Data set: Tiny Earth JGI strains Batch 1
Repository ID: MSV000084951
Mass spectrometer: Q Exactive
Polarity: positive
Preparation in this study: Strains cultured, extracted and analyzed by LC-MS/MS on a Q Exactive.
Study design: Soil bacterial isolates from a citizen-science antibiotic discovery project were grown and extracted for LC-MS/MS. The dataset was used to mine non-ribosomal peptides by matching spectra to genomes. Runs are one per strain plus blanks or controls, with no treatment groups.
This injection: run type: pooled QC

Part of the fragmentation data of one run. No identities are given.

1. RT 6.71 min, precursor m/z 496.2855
70.0667	1000
71.0701	45
72.0824	73
84.0461	27
84.0825	70
86.0981	231
87.0570	44
110.0731	899
111.0764	46
116.0724	148
120.0826	46
129.1041	50
136.0776	57
138.0681	27
178.1363	130
183.1517	200
203.1053	25
206.1316	29
211.1469	185
212.1057	36
223.1582	320
224.1619	32
229.1575	267
230.1610	28
244.1321	33
251.1532	356
252.1569	39
326.2106	62

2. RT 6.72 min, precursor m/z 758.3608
70.0670	1000
71.0703	44
72.0827	68
84.0828	90
86.0984	129
110.0735	56
115.0889	33
120.0831	77
129.1046	92
136.0781	111
147.1154	41
155.0842	46
183.1525	49
197.1319	52
203.1062	151
211.1478	34
217.1373	105
225.1271	34
226.1223	51
226.1588	38
227.1066	35
229.1585	100
244.1333	55
244.1696	120
245.1173	86
245.1327	32
340.1560	43
411.1939	63

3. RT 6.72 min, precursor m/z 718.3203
70.0670	1000
71.0704	43
72.0826	76
84.0828	113
86.0984	161
101.0731	37
110.0735	60
120.0831	82
129.1046	104
136.0781	117
147.0790	33
155.0842	41
169.1365	46
183.1525	62
197.1319	47
203.1062	142
211.1477	40
217.1373	93
226.1223	50
226.1587	34
227.1065	41
229.1585	115
244.1332	113
244.1695	96
245.1173	105
245.1329	37
340.1560	34
411.1939	53

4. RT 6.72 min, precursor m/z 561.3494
70.0667	1000
71.0701	44
72.0824	71
84.0825	66
86.0981	179
87.0570	38
110.0731	310
116.0724	151
120.0826	50
129.1041	60
136.0776	88
155.0836	31
169.1359	27
178.1364	67
183.1517	288
184.1552	31
203.1054	37
211.1469	276
212.1058	41
212.1505	31
223.1582	218
229.1576	273
230.1612	30
244.1322	47
245.1163	36
251.1533	240
252.1572	27
326.2112	103

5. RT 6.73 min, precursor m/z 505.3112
70.0668	1000
71.0701	45
72.0824	80
84.0825	75
86.0982	240
110.0731	972
111.0765	53
116.0725	196
120.0827	59
129.1042	71
136.0777	83
138.0682	50
178.1365	154
183.1519	283
203.1056	35
206.1318	41
211.1471	295
212.1507	32
223.1584	439
224.1622	51
229.1578	334
230.1614	36
244.1324	50
245.1165	36
251.1535	525
252.1573	64
326.2115	112
461.2926	48

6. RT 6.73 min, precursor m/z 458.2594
56.0510	22
70.0667	1000
71.0701	44
72.0824	91
84.0461	38
84.0825	76
86.0981	264
87.0570	26
110.0731	932
111.0764	52
116.0724	154
120.0826	53
129.1041	65
136.0776	62
138.0681	33
178.1364	117
183.1517	199
206.1316	30
211.1469	180
223.1582	351
224.1619	37
229.1575	246
230.1611	25
244.1321	31
245.1162	22
251.1532	438
252.1569	49
326.2104	64

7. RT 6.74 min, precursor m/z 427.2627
70.0668	1000
71.0701	44
72.0824	111
84.0461	40
84.0825	85
86.0981	272
110.0731	829
111.0764	44
116.0724	213
120.0826	70
129.1041	77
136.0776	72
138.0681	36
178.1364	90
183.1518	221
203.1054	33
206.1316	31
211.1469	282
223.1582	401
224.1620	42
229.1576	347
230.1164	31
230.1612	37
244.1322	48
245.1163	31
251.1533	577
252.1570	67
326.2110	121

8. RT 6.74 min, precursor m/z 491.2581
70.0667	1000
71.0700	44
72.0823	79
84.0460	30
84.0824	73
86.0981	227
110.0730	801
111.0763	46
116.0723	157
120.0825	54
129.1040	66
136.0775	74
138.0680	31
155.0835	25
178.1362	124
183.1516	226
203.1053	31
206.1314	30
211.1468	217
223.1581	332
224.1619	37
229.1574	269
230.1611	29
244.1320	45
245.1161	26
251.1531	394
252.1569	48
326.2107	78

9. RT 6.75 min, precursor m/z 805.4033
70.0670	1000
71.0704	45
72.0827	74
84.0828	94
86.0984	120
110.0735	62
120.0831	64
129.1046	107
136.0781	125
147.1154	47
155.0842	36
169.1366	36
183.1525	58
197.1319	65
203.1062	129
211.1478	38
217.1372	90
226.1223	61
226.1589	46
227.1066	44
229.1585	76
244.1334	55
244.1696	141
245.1172	50
340.1559	41
344.1872	42
411.1940	56
730.3707	41

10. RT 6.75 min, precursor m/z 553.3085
70.0668	1000
71.0702	44
72.0825	81
84.0826	76
86.0982	200
110.0732	385
116.0726	194
120.0828	54
129.1043	66
136.0778	90
138.0683	33
155.0838	32
169.1361	29
178.1366	71
183.1520	323
184.1555	32
203.1057	37
211.1472	338
212.1509	38
223.1586	270
224.1624	30
229.1579	229
230.1168	32
244.1326	43
245.1167	35
251.1537	296
252.1575	35
326.2116	119

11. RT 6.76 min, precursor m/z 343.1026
70.0668	1000
71.0701	41
72.0824	161
84.0461	46
84.0825	81
86.0981	336
104.0547	31
110.0731	568
116.0725	248
120.0827	100
129.1042	84
136.0776	63
178.1364	35
183.1518	133
203.1055	30
211.1470	276
215.1420	46
223.1583	345
224.1622	37
229.1577	475
230.1166	68
230.1613	53
244.1323	63
245.1164	39
251.1534	757
252.1571	89
263.1422	34
326.2111	172

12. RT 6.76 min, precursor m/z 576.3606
70.0671	1000
72.0828	83
84.0829	78
86.0985	211
110.0736	450
116.0730	212
120.0832	61
129.1048	75
136.0782	95
138.0688	56
178.1372	121
183.1526	418
184.1562	46
203.1064	56
211.1479	480
212.1516	48
223.1594	405
229.1588	271
230.1176	62
244.1335	90
244.1698	49
245.1175	71
251.1547	467
252.1585	60
326.2130	248
327.2166	47
461.2950	67
576.3605	114

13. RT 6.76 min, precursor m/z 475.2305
70.0668	1000
71.0701	45
72.0824	98
84.0461	33
84.0825	79
86.0981	261
110.0731	859
111.0764	45
116.0724	180
120.0827	61
129.1042	68
136.0776	70
138.0681	38
178.1364	118
183.1518	231
203.1054	27
206.1316	32
211.1470	260
212.1506	27
223.1582	376
224.1620	37
229.1576	232
230.1165	34
244.1322	37
245.1164	30
251.1533	466
252.1570	53
326.2108	100

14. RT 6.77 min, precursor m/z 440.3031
56.0511	26
70.0669	1000
71.0702	45
72.0825	121
84.0462	39
84.0826	83
86.0983	268
104.0548	22
110.0732	753
111.0766	39
116.0726	203
120.0828	65
129.1043	73
136.0778	63
138.0683	30
178.1366	71
183.1520	176
211.1471	208
223.1584	281
224.1622	27
229.1578	203
230.1165	32
230.1613	22
244.1323	32
245.1163	23
251.1535	392
252.1571	43
326.2101	90

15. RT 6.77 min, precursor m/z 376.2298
70.0668	1000
71.0701	46
72.0824	155
84.0461	47
84.0825	83
86.0981	321
104.0547	28
110.0731	640
111.0764	35
116.0725	210
120.0826	80
129.1042	83
136.0776	64
138.0681	31
178.1364	52
183.1518	161
211.1470	255
215.1420	39
223.1583	351
224.1622	38
229.1577	372
230.1165	67
230.1612	42
244.1323	56
245.1164	34
251.1534	624
252.1572	76
326.2109	126

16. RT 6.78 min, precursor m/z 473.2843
70.0668	1000
71.0701	45
72.0824	103
84.0461	36
84.0825	83
86.0981	254
110.0731	867
111.0764	45
116.0724	210
120.0826	68
129.1041	73
136.0776	78
138.0681	35
178.1364	123
183.1518	267
206.1316	36
211.1470	303
212.1506	33
223.1582	400
224.1621	42
229.1576	277
230.1165	47
230.1612	31
244.1322	47
245.1164	38
251.1533	529
252.1571	60
326.2110	129

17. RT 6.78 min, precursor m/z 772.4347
70.0670	1000
71.0704	43
72.0827	76
84.0828	83
86.0985	121
101.0731	36
110.0735	52
115.0889	36
120.0831	70
129.1047	85
136.0781	110
147.1154	45
155.0843	44
169.1366	35
183.1525	58
197.1320	45
203.1062	93
211.1478	37
217.1373	89
226.1224	63
226.1589	35
227.1067	38
229.1586	85
244.1333	61
244.1696	114
245.1173	56
411.1940	35
527.2910	35

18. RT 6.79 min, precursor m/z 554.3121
70.0668	1000
71.0701	42
72.0824	86
84.0825	79
86.0981	190
110.0731	358
116.0725	185
120.0826	59
129.1042	65
136.0776	91
138.0681	27
155.0837	31
169.1359	28
178.1364	73
183.1518	315
184.1552	33
203.1055	33
211.1470	312
212.1506	36
223.1583	256
224.1621	29
229.1577	197
230.1165	47
244.1323	46
245.1164	40
251.1534	284
252.1571	35
326.2112	120

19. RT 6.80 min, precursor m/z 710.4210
70.0670	1000
71.0703	41
72.0826	90
84.0463	33
84.0828	110
86.0984	150
101.0731	36
110.0735	57
115.0888	34
120.0831	79
129.1046	95
136.0781	99
147.1153	36
155.0842	37
169.1365	32
183.1524	59
197.1319	35
203.1061	71
211.1477	40
217.1372	95
226.1223	49
226.1587	31
227.1066	37
229.1585	94
244.1332	76
244.1695	100
245.1172	120
245.1326	37

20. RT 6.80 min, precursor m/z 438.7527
70.0668	1000
71.0701	45
72.0824	127
84.0461	47
84.0825	86
86.0981	297
110.0731	781
111.0764	41
116.0724	201
120.0826	77
129.1041	81
136.0776	82
138.0681	34
178.1364	103
183.1517	228
206.1316	33
211.1469	290
212.1506	30
223.1582	395
224.1620	42
229.1575	321
230.1164	47
230.1612	36
244.1322	49
245.1163	38
251.1532	558
252.1569	64
326.2110	126

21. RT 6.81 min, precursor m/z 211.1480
70.0668	982
71.0701	44
72.0824	77
84.0462	19
84.0826	16
86.0982	368
87.1016	20
98.0619	30
98.9772	49
110.0732	471
111.0766	25
116.0725	1000
117.0758	55
118.0882	19
120.0827	209
121.0860	18
129.1042	22
130.0671	21
136.0777	20
147.0786	17
154.0759	19
164.0188	30
178.1365	24
181.0998	18
182.0297	25
183.1519	36
185.1675	18
211.1471	78

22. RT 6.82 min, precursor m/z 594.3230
70.0668	1000
71.0702	44
72.0825	89
84.0826	86
86.0982	217
110.0732	414
116.0725	178
120.0828	65
127.0886	38
129.1043	72
136.0778	111
155.0838	47
169.1361	36
178.1366	102
183.1520	329
184.1554	37
203.1056	43
211.1472	321
212.1509	37
217.1366	43
223.1585	262
229.1579	152
244.1325	58
244.1688	41
245.1165	67
251.1537	279
252.1575	37
326.2116	128

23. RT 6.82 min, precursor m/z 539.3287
70.0668	1000
71.0701	45
72.0824	87
84.0462	29
84.0825	75
86.0982	197
110.0731	240
116.0725	138
120.0827	63
127.0886	31
129.1042	71
136.0777	117
155.0837	35
169.1360	29
178.1365	46
183.1519	230
203.1056	28
211.1471	219
217.1366	29
223.1584	171
229.1578	260
230.1166	28
230.1615	28
244.1324	41
245.1166	49
251.1535	197
263.1423	26
326.2114	94

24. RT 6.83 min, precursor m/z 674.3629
70.0670	1000
71.0703	46
72.0826	98
84.0463	41
84.0827	106
86.0984	211
101.0730	43
110.0734	67
115.0888	33
116.0728	32
120.0830	82
129.1046	105
136.0780	253
147.0789	33
155.0841	43
169.1364	47
183.1524	78
197.1318	39
203.1061	68
211.1477	51
217.1372	92
226.1223	52
227.1065	43
229.1584	103
244.1331	106
244.1694	100
245.1172	135
245.1327	36

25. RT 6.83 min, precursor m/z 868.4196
70.0671	1000
72.0827	159
84.0464	56
84.0828	77
86.0985	203
101.0732	56
110.0736	85
115.0889	48
120.0832	75
129.1047	95
136.0782	168
155.0843	50
183.1526	123
197.1321	105
199.1113	54
203.1063	183
211.1479	88
217.1221	50
217.1374	57
225.1273	61
226.1224	89
227.1066	78
229.1587	83
244.1334	140
340.1558	69
344.1872	61
411.1942	77
527.2913	90

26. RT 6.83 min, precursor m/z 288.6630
70.0671	1000
71.0704	50
72.0827	111
86.0985	308
98.0622	61
110.0736	458
116.0730	466
120.0832	307
121.0865	39
129.1047	56
136.0781	52
154.0764	61
178.1372	48
183.1525	77
211.1479	157
215.1429	46
217.1374	52
223.1593	272
229.1587	637
230.1175	59
230.1623	79
244.1335	85
245.1176	57
245.1328	156
246.1363	55
251.1546	750
252.1584	92
263.1434	48

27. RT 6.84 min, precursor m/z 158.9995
56.9663	24
70.0668	703
71.0701	30
72.0824	58
84.0461	13
86.0981	286
87.1015	15
98.0618	15
98.9771	491
101.0101	29
102.9700	13
110.0731	319
111.0765	18
116.0724	1000
116.9877	93
117.0758	54
118.0669	32
118.0881	18
119.0208	18
120.0826	158
121.0859	12
130.0670	18
132.9602	12
133.0627	16
143.1199	12
146.0620	15
147.0784	15
158.9987	26

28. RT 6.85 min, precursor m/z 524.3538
70.0667	961
71.0701	43
72.0824	75
84.0461	27
84.0825	70
86.0981	218
110.0731	1000
111.0764	53
116.0724	137
120.0826	61
127.0885	26
129.1041	61
136.0776	125
138.0681	37
155.0836	28
178.1364	165
183.1517	246
206.1316	35
211.1469	219
217.1364	25
223.1582	387
224.1620	41
229.1576	217
244.1322	35
245.1162	49
251.1533	427
252.1570	49
326.2110	84

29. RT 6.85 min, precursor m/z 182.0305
70.0667	886
71.0701	39
72.0824	75
84.0461	15
86.0981	339
87.1015	18
98.0618	22
98.9771	328
101.0101	17
110.0731	382
111.0764	19
116.0724	1000
116.9877	73
117.0757	52
118.0880	21
119.0207	12
120.0825	195
121.0859	16
129.1040	14
130.0669	21
133.0626	18
136.0775	14
143.1198	13
147.0784	18
149.0253	12
154.0757	12
164.0186	54
182.0294	73

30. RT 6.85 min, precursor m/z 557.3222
70.0668	1000
71.0701	44
72.0824	81
84.0461	31
84.0825	77
86.0981	212
110.0731	305
116.0725	158
120.0827	73
127.0885	32
129.1042	77
136.0776	160
155.0837	39
169.1359	34
178.1364	64
183.1518	279
184.1553	31
211.1470	282
212.1507	32
217.1366	35
223.1583	227
229.1577	239
244.1323	47
244.1686	36
245.1165	78
251.1534	254
252.1572	32
326.2113	118

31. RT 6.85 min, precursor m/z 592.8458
70.0668	1000
71.0701	44
72.0824	83
84.0825	79
86.0982	225
110.0731	436
116.0725	182
120.0827	68
127.0886	36
129.1042	73
136.0777	153
155.0837	44
169.1360	34
178.1365	106
183.1519	343
184.1553	37
203.1055	39
211.1471	316
212.1507	35
217.1366	45
223.1584	274
229.1578	154
244.1325	57
244.1687	43
245.1165	90
251.1535	277
252.1574	35
326.2115	124

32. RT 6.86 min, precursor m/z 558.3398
70.0668	1000
71.0701	43
72.0824	81
84.0462	32
84.0825	83
86.0982	206
110.0732	272
116.0725	145
120.0827	75
127.0886	33
129.1042	80
136.0777	144
155.0838	36
169.1360	31
178.1365	53
183.1519	236
203.1056	25
211.1471	223
212.1508	25
217.1366	31
223.1584	182
229.1578	208
230.1167	25
244.1325	40
244.1688	31
245.1165	74
251.1535	206
326.2114	98

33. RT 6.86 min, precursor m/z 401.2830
56.0511	28
70.0669	1000
71.0702	42
72.0825	138
84.0462	43
84.0826	73
86.0983	294
104.0548	26
110.0733	600
111.0766	30
116.0726	149
120.0828	74
129.1044	66
136.0640	20
136.0778	73
138.0683	22
178.1367	42
183.1521	120
211.1472	145
223.1585	234
224.1623	22
229.1579	298
230.1615	32
244.1325	29
245.1165	36
251.1536	366
252.1573	41
326.2108	64

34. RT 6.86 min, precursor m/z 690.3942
70.0670	1000
71.0703	45
72.0826	82
84.0464	38
84.0828	95
86.0984	156
101.0731	42
110.0735	61
115.0889	29
120.0831	75
129.1046	84
136.0781	107
147.1153	25
155.0842	34
169.1365	41
183.1525	65
197.1319	32
203.1061	52
211.1477	42
217.1374	76
226.1223	49
227.1065	36
229.1585	90
230.1172	26
244.1332	75
244.1695	64
245.1173	150
245.1327	28

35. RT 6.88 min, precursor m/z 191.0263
70.0668	966
71.0701	43
72.0824	74
84.0462	16
86.0982	325
87.1015	18
98.0619	35
98.9772	231
110.0732	396
111.0765	21
116.0725	1000
116.9878	43
117.0758	55
118.0882	20
120.0827	293
121.0860	25
129.1042	16
130.0671	24
133.0627	20
136.0777	15
147.0785	16
154.0759	21
164.0188	15
178.1365	17
181.0998	22
182.0297	18
183.1519	31
185.1676	34

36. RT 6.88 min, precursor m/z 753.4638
70.0670	1000
71.0703	45
72.0827	69
84.0464	36
84.0828	71
86.0984	122
101.0731	42
110.0735	48
115.0888	33
120.0831	86
129.1046	76
136.0781	138
147.1153	33
155.0842	36
169.1365	33
183.1525	62
197.1319	36
203.1061	59
211.1477	38
217.1372	75
226.1223	57
226.1588	28
227.1065	34
229.1585	101
244.1332	71
244.1695	85
245.1174	168
527.2906	26

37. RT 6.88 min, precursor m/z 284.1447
70.0667	1000
71.0700	49
72.0823	108
84.0461	28
84.0825	32
86.0981	253
98.0618	67
110.0731	334
116.0724	348
120.0826	297
121.0859	33
129.1041	36
130.0670	32
136.0637	26
136.0775	35
154.0758	58
183.1518	44
185.1674	33
211.1469	58
217.1365	31
223.1582	117
229.1576	556
230.1611	62
244.1322	34
245.1167	27
245.1316	109
251.1532	295
252.1570	33

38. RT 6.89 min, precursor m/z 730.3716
70.0670	1000
71.0703	41
72.0826	72
84.0463	39
84.0827	63
86.0984	138
101.0730	54
110.0734	47
115.0888	34
120.0831	78
129.1046	66
136.0780	136
155.0841	37
169.1364	44
183.1524	60
197.1318	39
203.1061	48
211.1477	39
217.1372	85
226.1223	68
227.1065	36
229.1584	109
244.1331	75
244.1695	73
245.1173	198
245.1325	31
344.1868	31
345.1819	41

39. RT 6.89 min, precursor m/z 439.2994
56.0511	33
70.0669	1000
71.0702	44
72.0825	102
84.0462	38
84.0826	65
86.0983	224
101.0729	17
104.0548	20
110.0733	429
111.0766	22
116.0726	101
120.0828	48
129.1043	43
136.0639	16
136.0778	40
171.0789	23
178.1365	34
183.1519	94
211.1470	101
223.1583	142
229.1577	285
230.1611	28
244.1320	19
245.1163	25
251.1531	190
252.1567	23
326.2064	45

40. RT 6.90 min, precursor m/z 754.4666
70.0670	1000
71.0703	41
72.0826	70
84.0463	45
84.0827	61
86.0984	121
101.0730	57
110.0734	47
115.0888	35
120.0830	88
129.1045	73
136.0780	166
155.0840	39
169.1364	40
183.1523	66
197.1317	37
203.1060	53
211.1476	40
215.1425	30
217.1372	88
226.1222	68
227.1064	37
229.1583	124
244.1331	71
244.1694	85
245.1172	208
344.1866	31
345.1818	39

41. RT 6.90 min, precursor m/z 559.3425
70.0668	1000
71.0701	44
72.0824	85
84.0461	35
84.0825	77
86.0981	198
101.0727	34
110.0731	270
116.0725	142
120.0826	76
127.0885	33
129.1042	73
136.0776	121
155.0836	43
169.1359	35
178.1364	57
183.1518	256
211.1470	254
217.1365	38
223.1583	200
226.1216	29
229.1577	247
230.1165	31
244.1323	49
244.1686	33
245.1165	108
251.1534	229
326.2113	109

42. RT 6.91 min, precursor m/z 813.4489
70.0670	1000
71.0703	42
72.0826	71
84.0828	73
86.0984	105
110.0735	39
115.0888	38
120.0831	90
129.1046	80
136.0781	189
147.1153	37
155.0841	31
169.1365	52
183.1524	76
197.1319	45
203.1061	53
211.1477	49
217.1372	71
226.1223	77
227.1066	34
229.1585	79
244.1332	75
244.1695	98
245.1173	176
283.1486	40
344.1870	32
345.1821	44
527.2906	42

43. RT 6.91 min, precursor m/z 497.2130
56.0510	29
70.0667	1000
71.0700	45
72.0823	80
84.0461	31
84.0825	66
86.0981	215
110.0730	726
111.0764	39
116.0724	118
120.0826	64
129.1041	62
136.0776	79
155.0836	25
171.0788	30
178.1363	112
183.1517	179
206.1316	25
211.1469	156
223.1582	282
224.1620	31
229.1575	335
230.1611	39
244.1321	32
245.1162	64
251.1532	328
252.1570	37
326.2109	59

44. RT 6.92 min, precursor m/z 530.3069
56.0511	23
70.0669	1000
71.0702	45
72.0825	84
84.0462	29
84.0826	70
86.0983	205
101.0729	25
110.0733	648
111.0766	28
116.0726	108
120.0828	63
129.1044	55
136.0778	82
138.0683	25
155.0839	25
178.1366	97
183.1521	168
211.1473	155
217.1369	24
223.1586	233
229.1580	211
230.1617	24
244.1326	27
245.1168	70
251.1538	251
252.1575	24
326.2114	57

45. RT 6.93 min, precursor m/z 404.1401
70.0668	1000
71.0701	44
72.0824	153
84.0461	47
84.0825	80
86.0982	313
110.0732	576
111.0765	29
116.0725	151
120.0827	96
129.1042	85
133.0628	45
136.0638	55
136.0777	85
178.1365	55
183.1519	156
211.1471	208
217.1367	30
223.1584	292
224.1622	31
229.1577	397
230.1166	31
230.1613	44
244.1324	42
245.1165	78
251.1535	461
252.1572	54
326.2112	95

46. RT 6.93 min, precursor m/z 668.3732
70.0670	1000
71.0703	44
72.0826	111
84.0463	45
84.0827	90
86.0984	221
101.0730	62
110.0734	67
115.0888	33
116.0728	32
120.0830	95
129.1045	92
133.0631	50
136.0780	155
155.0841	43
169.1364	30
183.1523	89
203.1060	40
211.1476	59
217.1219	36
217.1371	81
226.1223	43
227.1065	35
229.1583	98
244.1330	72
244.1694	73
245.1172	213
245.1323	36

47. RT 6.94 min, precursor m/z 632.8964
70.0669	1000
71.0702	44
72.0825	87
84.0462	31
84.0826	66
86.0983	222
101.0729	33
110.0733	445
116.0726	162
120.0828	57
129.1044	62
133.0629	36
136.0779	95
138.0683	31
178.1367	113
183.1521	312
184.1556	31
211.1474	274
212.1510	29
217.1369	44
223.1587	233
229.1581	93
230.1169	26
244.1327	39
244.1690	35
245.1169	132
251.1539	232
326.2118	88

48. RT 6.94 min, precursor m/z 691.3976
70.0670	1000
71.0703	44
72.0826	113
84.0464	39
84.0828	84
86.0984	209
101.0731	47
110.0735	59
115.0888	35
120.0831	94
129.1046	80
133.0631	43
136.0781	146
155.0842	39
183.1524	83
199.1111	27
203.1061	34
211.1477	58
217.1220	41
217.1373	78
226.1223	44
227.1067	32
229.1585	78
244.1332	61
244.1695	55
245.1173	213
245.1323	34
312.1967	30

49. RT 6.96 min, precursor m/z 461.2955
70.0670	1000
72.0827	135
84.0828	84
86.0984	319
110.0735	701
116.0728	159
120.0831	94
129.1046	88
133.0631	50
136.0642	82
136.0780	90
138.0686	56
178.1370	108
183.1524	245
211.1477	322
217.1373	50
223.1591	458
224.1628	57
229.1585	439
230.1173	54
230.1620	53
244.1332	60
245.1172	173
251.1543	615
252.1582	78
263.1431	45
326.2126	142
461.2944	85

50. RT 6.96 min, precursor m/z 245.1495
70.0671	1000
71.0704	41
72.0827	60
84.0829	15
86.0985	194
98.0622	64
110.0736	245
116.0730	426
117.0763	23
118.0887	16
120.0832	401
121.0865	28
129.1047	21
130.0676	23
133.0632	21
136.0643	38
136.0781	19
154.0765	81
172.1152	27
178.1373	17
183.1525	26
211.1479	44
215.1430	18
217.1375	73
223.1593	82
229.1587	194
230.1175	23
230.1624	23

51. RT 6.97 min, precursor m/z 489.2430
70.0668	1000
71.0701	45
72.0824	110
84.0461	32
84.0825	83
86.0981	274
110.0731	603
111.0764	32
116.0724	129
120.0826	87
127.0885	28
129.1041	82
133.0627	32
136.0776	94
155.0836	35
178.1364	93
183.1518	189
211.1470	191
217.1366	33
223.1583	251
229.1576	269
230.1164	28
230.1612	29
244.1322	37
245.1165	101
251.1533	311
252.1571	36
326.2112	74
